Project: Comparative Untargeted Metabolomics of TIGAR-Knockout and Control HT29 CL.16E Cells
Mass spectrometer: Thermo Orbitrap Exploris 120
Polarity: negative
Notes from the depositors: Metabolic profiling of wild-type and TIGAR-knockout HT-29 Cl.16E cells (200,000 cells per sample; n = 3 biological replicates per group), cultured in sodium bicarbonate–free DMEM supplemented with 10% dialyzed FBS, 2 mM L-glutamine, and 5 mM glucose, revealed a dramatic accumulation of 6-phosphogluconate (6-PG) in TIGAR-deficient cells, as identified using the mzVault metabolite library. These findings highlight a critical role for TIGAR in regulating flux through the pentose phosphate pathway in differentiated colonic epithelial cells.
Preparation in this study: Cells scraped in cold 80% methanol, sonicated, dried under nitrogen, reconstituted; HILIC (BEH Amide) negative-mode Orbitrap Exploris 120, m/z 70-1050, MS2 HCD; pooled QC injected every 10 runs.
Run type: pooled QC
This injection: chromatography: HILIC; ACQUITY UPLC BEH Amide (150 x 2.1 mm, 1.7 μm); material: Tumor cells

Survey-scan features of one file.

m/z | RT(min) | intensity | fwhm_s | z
183.0613 | 1.09 | 7.2e5 | 5 | -
240.9595 | 1.09 | 7.2e5 | 2 | -
262.9414 | 1.09 | 5.7e5 | 2 | -
481.2569 | 1.09 | 5.4e5 | 2 | -
292.2283 | 1.09 | 6.6e5 | 2 | -
158.9122 | 1.10 | 1.2e6 | 2 | -
299.2592 | 1.10 | 5.3e5 | 2 | -
165.0408 | 1.10 | 4.2e6 | 2 | 1
149.0096 | 1.10 | 1.3e6 | 2 | -
433.2028 | 1.10 | 8.4e5 | 2 | 1
555.2728 | 1.10 | 7.0e5 | 2 | -
456.2025 | 1.10 | 5.8e5 | 2 | 1
145.0506 | 1.10 | 5.6e5 | 1 | -
240.0561 | 1.10 | 5.0e5 | 3 | -
413.1965 | 1.10 | 4.7e5 | 2 | 1
279.1238 | 1.11 | 2.0e6 | 2 | 1
449.1733 | 1.11 | 1.9e6 | 2 | 1
127.0134 | 1.11 | 1.7e6 | 3 | -
85.0295 | 1.11 | 1.6e6 | 4 | -
827.4011 | 1.11 | 8.9e5 | 2 | 1
183.0694 | 1.11 | 1.4e6 | 1 | -
149.0608 | 1.11 | 1.1e6 | 2 | -
298.2752 | 1.12 | 1.2e6 | 2 | 1
296.2596 | 1.12 | 5.6e6 | 2 | 1
125.0164 | 1.12 | 4.3e6 | 3 | -
205.0482 | 1.12 | 2.9e6 | 8 | -
278.2490 | 1.12 | 2.5e6 | 2 | 1
116.9286 | 1.12 | 2.1e6 | 1 | -
158.9122 | 1.12 | 1.3e6 | 1 | -
112.9611 | 1.12 | 1.0e6 | 13 | -
241.0249 | 1.12 | 7.4e5 | 7 | -
144.0455 | 1.12 | 5.0e5 | 2 | -
260.0154 | 1.13 | 2.4e6 | 7 | -
275.0344 | 1.13 | 2.4e6 | 19 | -
509.2884 | 1.13 | 1.4e6 | 2 | 1
262.0124 | 1.13 | 8.6e5 | 6 | -
221.0222 | 1.13 | 8.5e5 | 6 | -
195.0411 | 1.14 | 1.1e6 | 4 | 1
80.9652 | 1.14 | 8.3e5 | 9 | -
370.3322 | 1.14 | 6.6e5 | 2 | 1
178.0180 | 1.14 | 4.9e5 | 3 | -
125.0164 | 1.15 | 4.5e6 | 2 | -
447.0637 | 1.15 | 1.1e6 | 2 | 1
312.2545 | 1.15 | 1.1e6 | 5 | 1
153.9816 | 1.15 | 1.1e6 | 4 | -
143.1078 | 1.15 | 5.8e5 | 2 | -
139.0765 | 1.16 | 3.3e6 | 4 | -
158.9118 | 1.16 | 1.5e6 | 16 | -
470.1817 | 1.16 | 5.9e5 | 2 | -
483.2726 | 1.16 | 5.6e5 | 2 | 1
121.0295 | 1.16 | 3.3e6 | 2 | 1
271.2279 | 1.16 | 5.6e5 | 4 | 1
215.0020 | 1.18 | 4.4e6 | 9 | -
137.9406 | 1.18 | 4.4e6 | 19 | -
166.0622 | 1.18 | 2.0e6 | 1 | 1
212.0023 | 1.18 | 1.6e6 | 9 | 1
160.9114 | 1.18 | 1.4e6 | 17 | -
196.0285 | 1.18 | 5.6e5 | 3 | -
116.9286 | 1.18 | 1.9e6 | 6 | -
431.2204 | 1.18 | 9.0e5 | 2 | 1
395.2435 | 1.19 | 2.8e6 | 2 | 1
623.4164 | 1.19 | 7.2e5 | 6 | 1
166.0622 | 1.19 | 2.0e6 | 2 | 1
194.0571 | 1.19 | 8.0e5 | 2 | -
119.0170 | 1.20 | 1.7e6 | 2 | -
143.1078 | 1.20 | 1.7e6 | 2 | 1
253.0401 | 1.20 | 9.3e5 | 2 | -
429.1238 | 1.20 | 5.7e5 | 1 | 1
373.0447 | 1.21 | 2.2e6 | 3 | -
270.1170 | 1.21 | 6.1e5 | 8 | 1
374.0436 | 1.21 | 5.3e5 | 3 | -
433.3321 | 1.21 | 5.0e5 | 2 | -
435.3589 | 1.22 | 7.0e5 | 2 | 1
170.1186 | 1.22 | 4.8e5 | 6 | -
583.3601 | 1.22 | 5.0e6 | 2 | 1
358.1865 | 1.23 | 9.0e5 | 5 | 1
619.3367 | 1.23 | 6.1e5 | 2 | 1
149.0608 | 1.23 | 1.0e6 | 2 | -
429.1916 | 1.23 | 5.6e5 | 2 | 1
299.0265 | 1.24 | 2.5e6 | 6 | 1
184.0700 | 1.24 | 1.8e6 | 1 | -
314.2702 | 1.24 | 1.7e6 | 2 | 1
119.0170 | 1.24 | 1.7e6 | 4 | 1
116.9345 | 1.24 | 6.5e5 | 9 | -
197.0011 | 1.25 | 4.7e6 | 8 | 1
114.9363 | 1.25 | 1.3e6 | 9 | -
116.9286 | 1.26 | 1.6e6 | 1 | -
152.0273 | 1.27 | 8.0e5 | 9 | -
149.0009 | 1.27 | 4.8e5 | 2 | -
196.0171 | 1.28 | 1.8e6 | 8 | 1
465.1684 | 1.28 | 1.6e6 | 2 | 1
254.0403 | 1.29 | 6.4e5 | 9 | 1
121.9719 | 1.29 | 5.7e5 | 8 | -
92.9280 | 1.30 | 2.2e6 | 3 | -
252.0433 | 1.30 | 1.9e6 | 9 | -
355.0101 | 1.30 | 8.6e5 | 6 | -
447.2152 | 1.30 | 4.4e6 | 2 | 1
353.0131 | 1.30 | 1.7e6 | 6 | -
116.9286 | 1.31 | 1.3e6 | 6 | -
481.1633 | 1.32 | 5.8e6 | 3 | 1
228.0247 | 1.33 | 2.5e6 | 7 | 1
184.9379 | 1.33 | 7.8e5 | 8 | -
129.0921 | 1.33 | 5.4e5 | 3 | -
167.8367 | 1.33 | 4.9e5 | 9 | -
227.0310 | 1.34 | 8.2e5 | 7 | -
94.9251 | 1.36 | 2.3e6 | 5 | -
169.8336 | 1.36 | 5.0e5 | 8 | -
375.1575 | 1.36 | 2.2e6 | 2 | 1
277.0961 | 1.38 | 1.4e6 | 87 | -
758.4729 | 1.38 | 7.5e5 | 2 | 1
493.1270 | 1.38 | 5.2e5 | 5 | -
505.3777 | 1.38 | 4.8e5 | 2 | -
412.9800 | 1.38 | 2.1e6 | 2 | 1
346.1169 | 1.38 | 1.6e6 | 86 | -
359.2102 | 1.38 | 1.0e6 | 2 | -
478.2938 | 1.38 | 1.0e6 | 1 | -
108.9020 | 1.38 | 7.9e5 | 6 | -
348.1326 | 1.38 | 7.6e5 | 106 | 1
304.1071 | 1.38 | 6.5e5 | 70 | -
114.9363 | 1.38 | 6.4e5 | 3 | -
348.1140 | 1.38 | 6.3e5 | 61 | -
124.9716 | 1.38 | 6.2e5 | 6 | -
366.2412 | 1.38 | 6.0e5 | 2 | -
567.2369 | 1.38 | 5.8e5 | 2 | 1
110.8990 | 1.38 | 5.4e5 | 5 | -
357.2213 | 1.38 | 4.7e5 | 2 | -
242.0404 | 1.39 | 4.8e6 | 2 | 1
241.0466 | 1.39 | 4.5e6 | 19 | -
444.2236 | 1.39 | 1.9e6 | 2 | 1
304.0940 | 1.39 | 1.5e6 | 2 | 1
320.1352 | 1.39 | 1.1e6 | 2 | -
268.1321 | 1.39 | 8.6e5 | 2 | -
452.2781 | 1.39 | 8.3e5 | 2 | 1
181.0062 | 1.39 | 8.3e5 | 2 | -
445.1865 | 1.39 | 8.2e5 | 1 | -
303.1386 | 1.39 | 7.8e5 | 2 | -
476.2781 | 1.39 | 6.4e5 | 2 | -
198.0326 | 1.39 | 5.2e5 | 2 | -
315.2542 | 1.39 | 4.9e5 | 2 | -
149.0608 | 1.39 | 4.8e5 | 2 | -
461.1813 | 1.39 | 4.8e5 | 2 | -
479.1477 | 1.39 | 5.6e6 | 2 | 1
236.0929 | 1.39 | 5.1e6 | 2 | 1
509.1219 | 1.39 | 1.7e6 | 2 | 1
443.1708 | 1.39 | 1.6e6 | 2 | 1
480.2004 | 1.39 | 1.6e6 | 2 | 1
471.3246 | 1.39 | 9.1e5 | 2 | -
277.1558 | 1.39 | 8.4e5 | 1 | -
202.1085 | 1.39 | 5.9e6 | 1 | 1
301.0155 | 1.39 | 4.8e6 | 2 | 1
459.1658 | 1.39 | 3.2e6 | 2 | 1
278.9949 | 1.39 | 2.9e6 | 2 | -
772.5287 | 1.39 | 2.1e6 | 1 | 1
467.0634 | 1.39 | 2.0e6 | 2 | 1
200.0499 | 1.39 | 1.7e6 | 2 | -
343.0883 | 1.39 | 1.6e6 | 2 | 1
774.5450 | 1.39 | 1.6e6 | 2 | 1
243.1714 | 1.39 | 1.6e6 | 1 | -
280.9919 | 1.39 | 1.3e6 | 2 | -
270.2075 | 1.39 | 1.2e6 | 1 | -
364.2254 | 1.39 | 1.2e6 | 2 | 1
338.9610 | 1.39 | 1.1e6 | 2 | 1
225.0076 | 1.39 | 1.1e6 | 2 | -
229.1347 | 1.39 | 1.1e6 | 1 | -
449.0527 | 1.39 | 1.1e6 | 2 | 1
966.5539 | 1.39 | 1.0e6 | 1 | 1
541.0824 | 1.39 | 9.2e5 | 2 | 1
315.1749 | 1.39 | 8.5e5 | 2 | -
169.0619 | 1.39 | 7.9e5 | 12 | -
641.2110 | 1.39 | 7.6e5 | 2 | 1
302.0145 | 1.39 | 7.4e5 | 2 | -
227.0674 | 1.39 | 7.3e5 | 4 | -
197.0568 | 1.39 | 6.9e5 | 6 | -
245.0072 | 1.39 | 6.5e5 | 2 | -
505.3449 | 1.39 | 6.4e5 | 2 | -
427.2101 | 1.39 | 6.3e5 | 1 | -
369.1680 | 1.39 | 6.3e5 | 2 | -
98.0247 | 1.39 | 6.2e5 | 2 | -
741.3820 | 1.39 | 6.0e5 | 1 | -
97.0407 | 1.39 | 5.4e5 | 2 | -
233.0932 | 1.39 | 5.1e5 | 2 | -
99.0087 | 1.39 | 4.9e5 | 2 | -
402.1433 | 1.39 | 4.9e5 | 54 | -
804.4722 | 1.39 | 4.8e5 | 2 | -
748.5295 | 1.40 | 5.2e6 | 2 | 1
497.1582 | 1.40 | 5.0e6 | 2 | 1
375.0337 | 1.40 | 4.0e6 | 2 | 1
762.5081 | 1.40 | 3.6e6 | 1 | 1
202.0788 | 1.40 | 1.9e6 | 2 | 1
469.3645 | 1.40 | 1.8e6 | 1 | 1
220.0649 | 1.40 | 1.3e6 | 1 | -
170.9884 | 1.40 | 1.3e6 | 2 | -
393.0442 | 1.40 | 1.3e6 | 2 | -
788.5238 | 1.40 | 1.2e6 | 2 | 1
738.5089 | 1.40 | 1.0e6 | 2 | 1
698.5133 | 1.40 | 8.9e5 | 2 | 1
354.9923 | 1.40 | 8.6e5 | 2 | -
700.5291 | 1.40 | 8.1e5 | 1 | -
405.1681 | 1.40 | 6.8e5 | 1 | -
382.2725 | 1.40 | 6.1e5 | 1 | -
666.4511 | 1.40 | 5.4e5 | 1 | -
760.4928 | 1.40 | 5.4e5 | 1 | -
734.5129 | 1.40 | 5.2e5 | 1 | 1
226.9966 | 1.40 | 5.2e5 | 2 | -
690.4505 | 1.40 | 5.2e5 | 1 | -
778.4561 | 1.40 | 5.1e5 | 2 | -
760.5279 | 1.40 | 5.0e5 | 1 | -
80.0557 | 1.40 | 4.7e5 | 1 | -
192.0666 | 1.40 | 5.8e6 | 1 | 1
475.1608 | 1.40 | 5.1e6 | 2 | 1
714.5080 | 1.40 | 3.9e6 | 2 | 1
96.9698 | 1.40 | 2.6e6 | 42 | -
764.5242 | 1.40 | 2.5e6 | 1 | 1
224.0677 | 1.40 | 2.0e6 | 3 | 1
74.0247 | 1.40 | 2.0e6 | 1 | -
909.5499 | 1.40 | 1.7e6 | 2 | 1
742.5396 | 1.40 | 1.5e6 | 2 | 1
736.4927 | 1.40 | 1.5e6 | 2 | 1
264.0216 | 1.40 | 1.2e6 | 1 | -
672.4975 | 1.40 | 1.2e6 | 1 | 1
283.0507 | 1.40 | 1.2e6 | 1 | -
229.1558 | 1.40 | 8.9e5 | 1 | -
911.5653 | 1.40 | 8.8e5 | 1 | 1
688.4930 | 1.40 | 8.7e5 | 2 | 1
740.5243 | 1.40 | 7.7e5 | 1 | 1
343.2056 | 1.40 | 7.7e5 | 2 | -
734.4772 | 1.40 | 7.5e5 | 2 | -
388.1873 | 1.40 | 7.3e5 | 1 | -
667.1904 | 1.40 | 7.1e5 | 2 | 1
136.8917 | 1.40 | 7.0e5 | 42 | -
843.5390 | 1.40 | 6.7e5 | 1 | 1
716.5246 | 1.40 | 6.7e5 | 1 | 1
386.2115 | 1.40 | 6.5e5 | 1 | -
188.0353 | 1.40 | 6.1e5 | 1 | -
331.1068 | 1.40 | 5.7e5 | 2 | -
225.0517 | 1.40 | 5.5e5 | 4 | -
664.4348 | 1.40 | 5.5e5 | 2 | -
228.0449 | 1.40 | 5.3e5 | 2 | -
279.0932 | 1.40 | 5.2e5 | 68 | -
348.1018 | 1.40 | 5.1e5 | 2 | -
366.2774 | 1.40 | 5.0e5 | 2 | -
869.5547 | 1.40 | 5.0e5 | 1 | -
907.5341 | 1.40 | 4.9e5 | 2 | -
712.4924 | 1.40 | 4.8e5 | 1 | 1
266.0185 | 1.40 | 4.8e5 | 1 | -
467.2869 | 1.40 | 4.8e5 | 1 | -
883.5343 | 1.41 | 3.4e6 | 1 | 1
835.5344 | 1.41 | 3.4e6 | 2 | 1
885.5500 | 1.41 | 3.2e6 | 2 | 1
511.1376 | 1.41 | 3.0e6 | 2 | 1
881.5186 | 1.41 | 2.8e6 | 2 | 1
354.2028 | 1.41 | 2.3e6 | 2 | 1
683.3761 | 1.41 | 2.2e6 | 2 | 1
861.5498 | 1.41 | 2.1e6 | 2 | 1
857.5184 | 1.41 | 1.9e6 | 2 | 1
863.5657 | 1.41 | 1.5e6 | 2 | 1
398.1039 | 1.41 | 1.3e6 | 110 | 1
333.1112 | 1.41 | 1.3e6 | 10 | 1
390.1796 | 1.41 | 1.2e6 | 2 | 1
327.0674 | 1.41 | 1.1e6 | 2 | -
686.4767 | 1.41 | 1.1e6 | 2 | 1
859.5332 | 1.41 | 9.8e5 | 2 | 1
278.1529 | 1.41 | 6.7e5 | 1 | -
855.5034 | 1.41 | 6.0e5 | 1 | 1
338.2468 | 1.41 | 5.8e5 | 1 | -
833.5187 | 1.41 | 2.1e6 | 2 | 1
188.0928 | 1.41 | 5.6e5 | 2 | -
285.1262 | 1.42 | 3.4e6 | 4 | -
807.5032 | 1.42 | 1.7e6 | 2 | 1
178.0510 | 1.42 | 1.2e6 | 2 | -
398.2657 | 1.42 | 6.6e5 | 2 | -
165.8373 | 1.42 | 7.5e5 | 3 | -
163.8403 | 1.42 | 7.0e5 | 3 | -
286.1295 | 1.43 | 4.7e5 | 4 | -
208.0649 | 1.43 | 2.1e6 | 3 | 1
92.9280 | 1.44 | 4.9e6 | 8 | -
94.9251 | 1.44 | 3.4e6 | 12 | -
176.0387 | 1.44 | 5.7e5 | 5 | -
96.9221 | 1.45 | 6.7e5 | 101 | -
190.0543 | 1.45 | 6.5e5 | 6 | -
92.9280 | 1.48 | 4.9e6 | 3 | -
198.0343 | 1.48 | 1.4e6 | 4 | -
251.0376 | 1.48 | 4.9e5 | 4 | -
134.0472 | 1.48 | 6.2e5 | 58 | -
98.9668 | 1.49 | 8.5e5 | 84 | -
140.9863 | 1.50 | 9.8e5 | 17 | -
163.0401 | 1.54 | 6.6e5 | 13 | -
135.9451 | 1.55 | 5.3e6 | 4 | -
256.9973 | 1.55 | 1.7e6 | 8 | 1
91.0553 | 1.55 | 1.0e6 | 13 | -
509.2885 | 1.56 | 4.9e5 | 5 | -
381.0587 | 1.57 | 9.6e5 | 3 | 1
192.0489 | 1.57 | 7.7e5 | 4 | -
135.9451 | 1.57 | 5.5e6 | 1 | -
196.0171 | 1.57 | 1.7e6 | 12 | 1
379.0617 | 1.57 | 1.4e6 | 3 | -
333.0916 | 1.57 | 5.1e5 | 4 | -
94.9251 | 1.57 | 3.2e6 | 11 | -
87.0087 | 1.57 | 2.6e6 | 8 | 1
152.0273 | 1.57 | 4.8e5 | 12 | -
198.0141 | 1.58 | 6.3e5 | 11 | -
92.9280 | 1.59 | 4.0e6 | 2 | -
135.9451 | 1.61 | 5.4e6 | 4 | -
196.0113 | 1.61 | 6.7e5 | 5 | -
619.3368 | 1.62 | 2.4e6 | 2 | 1
583.3599 | 1.62 | 5.8e5 | 2 | 1
92.9280 | 1.63 | 3.8e6 | 2 | -
200.0499 | 1.65 | 8.2e5 | 28 | -
92.9280 | 1.66 | 4.1e6 | 6 | -
513.3200 | 1.66 | 1.1e6 | 12 | 1
166.0179 | 1.68 | 6.0e5 | 9 | -
101.0356 | 1.69 | 8.1e5 | 4 | -
226.0275 | 1.69 | 5.6e5 | 4 | -
795.5317 | 1.71 | 6.2e5 | 25 | -
198.0344 | 1.72 | 5.2e5 | 10 | -
793.5352 | 1.72 | 2.0e6 | 25 | 1
840.5321 | 1.72 | 6.9e5 | 7 | 1
752.5369 | 1.72 | 4.8e5 | 8 | -
820.5637 | 1.74 | 1.4e6 | 24 | -
554.2894 | 1.74 | 9.0e5 | 25 | -
552.2732 | 1.75 | 2.3e6 | 25 | -
821.5669 | 1.77 | 6.8e5 | 24 | -
371.1042 | 1.77 | 6.7e5 | 72 | -
818.5484 | 1.77 | 5.7e5 | 22 | -
822.5592 | 1.78 | 5.1e5 | 14 | 1
794.5291 | 1.84 | 1.0e6 | 25 | -
333.1111 | 1.84 | 5.4e5 | 4 | -
342.0775 | 1.84 | 4.7e5 | 108 | -
92.9280 | 1.86 | 3.6e6 | 2 | -
792.5317 | 1.87 | 3.9e6 | 25 | -
796.5441 | 1.87 | 4.7e5 | 13 | -
135.9451 | 1.92 | 5.2e6 | 12 | -
276.0296 | 1.93 | 7.4e5 | 48 | -
349.1053 | 1.94 | 2.0e6 | 10 | -
351.1024 | 1.95 | 6.7e5 | 11 | -
277.0136 | 1.95 | 5.5e5 | 29 | -
553.2766 | 1.97 | 7.3e5 | 25 | -
135.9451 | 1.97 | 5.1e6 | 1 | -
135.9451 | 2.01 | 5.7e6 | 2 | -
529.2766 | 2.03 | 8.8e5 | 28 | -
766.5163 | 2.08 | 3.8e6 | 33 | 1
528.2732 | 2.08 | 2.9e6 | 29 | -
506.2888 | 2.08 | 2.0e6 | 30 | 1
764.5003 | 2.08 | 1.6e6 | 35 | 1
769.5162 | 2.12 | 5.5e5 | 21 | -
99.0088 | 2.13 | 5.6e5 | 19 | -
476.2781 | 2.14 | 8.8e5 | 13 | -
172.0404 | 2.15 | 5.3e5 | 24 | -
92.9280 | 2.16 | 3.8e6 | 24 | -
474.2624 | 2.16 | 7.8e5 | 16 | -
526.2575 | 2.22 | 2.1e6 | 34 | -
109.9420 | 2.24 | 5.0e5 | 62 | -
527.2609 | 2.25 | 5.7e5 | 35 | -
513.3200 | 2.26 | 7.0e5 | 5 | -
96.9601 | 2.28 | 8.4e5 | 8 | -
279.0293 | 2.28 | 4.9e5 | 38 | -
738.4848 | 2.32 | 1.3e6 | 30 | 1
746.5131 | 2.33 | 4.7e5 | 12 | -
115.0401 | 2.35 | 3.3e6 | 9 | 1
183.0066 | 2.35 | 4.1e6 | 9 | 1
75.0087 | 2.35 | 9.8e5 | 24 | -
177.0404 | 2.40 | 1.6e6 | 21 | -
240.0281 | 2.40 | 2.5e6 | 21 | 1
947.0078 | 2.40 | 4.9e5 | 4 | -
332.0591 | 2.40 | 1.6e6 | 19 | 1
242.0251 | 2.41 | 8.8e5 | 21 | -
194.0571 | 2.41 | 5.0e5 | 79 | -
201.0669 | 2.43 | 5.8e5 | 31 | -
80.9652 | 2.47 | 4.0e6 | 8 | -
87.0087 | 2.47 | 3.0e6 | 19 | 1
945.0110 | 2.47 | 8.3e5 | 37 | -
943.5129 | 2.47 | 6.8e5 | 9 | -
835.3432 | 2.47 | 5.9e5 | 26 | -
142.9729 | 2.48 | 1.3e6 | 74 | -
195.9761 | 2.48 | 8.2e5 | 79 | -
720.4974 | 2.48 | 5.6e5 | 10 | -
140.9759 | 2.48 | 1.3e6 | 95 | -
137.9867 | 2.49 | 1.2e6 | 12 | -
243.0961 | 2.51 | 2.0e6 | 6 | -
238.0122 | 2.52 | 8.0e5 | 6 | -
287.0860 | 2.53 | 6.1e5 | 6 | 1
838.0060 | 2.53 | 1.7e6 | 60 | -
135.9451 | 2.54 | 5.8e6 | 2 | -
478.2573 | 2.56 | 1.1e6 | 31 | -
169.8337 | 2.56 | 9.0e5 | 10 | -
123.9021 | 2.57 | 2.0e6 | 9 | -
167.8367 | 2.57 | 1.1e6 | 11 | -
114.9363 | 2.57 | 3.1e6 | 9 | -
125.9003 | 2.57 | 8.8e5 | 8 | -
838.6718 | 2.58 | 9.2e5 | 58 | -
195.0081 | 2.58 | 8.8e5 | 5 | -
158.8709 | 2.58 | 7.2e5 | 8 | -
116.9345 | 2.58 | 1.4e6 | 8 | -
125.8991 | 2.58 | 4.9e5 | 10 | -
231.0277 | 2.60 | 1.1e6 | 16 | -
116.0353 | 2.60 | 5.1e5 | 30 | -
96.9601 | 2.60 | 4.7e5 | 11 | -
89.9696 | 2.62 | 6.6e5 | 65 | -
766.0037 | 2.62 | 5.1e5 | 12 | -
943.0138 | 2.63 | 5.6e5 | 8 | -
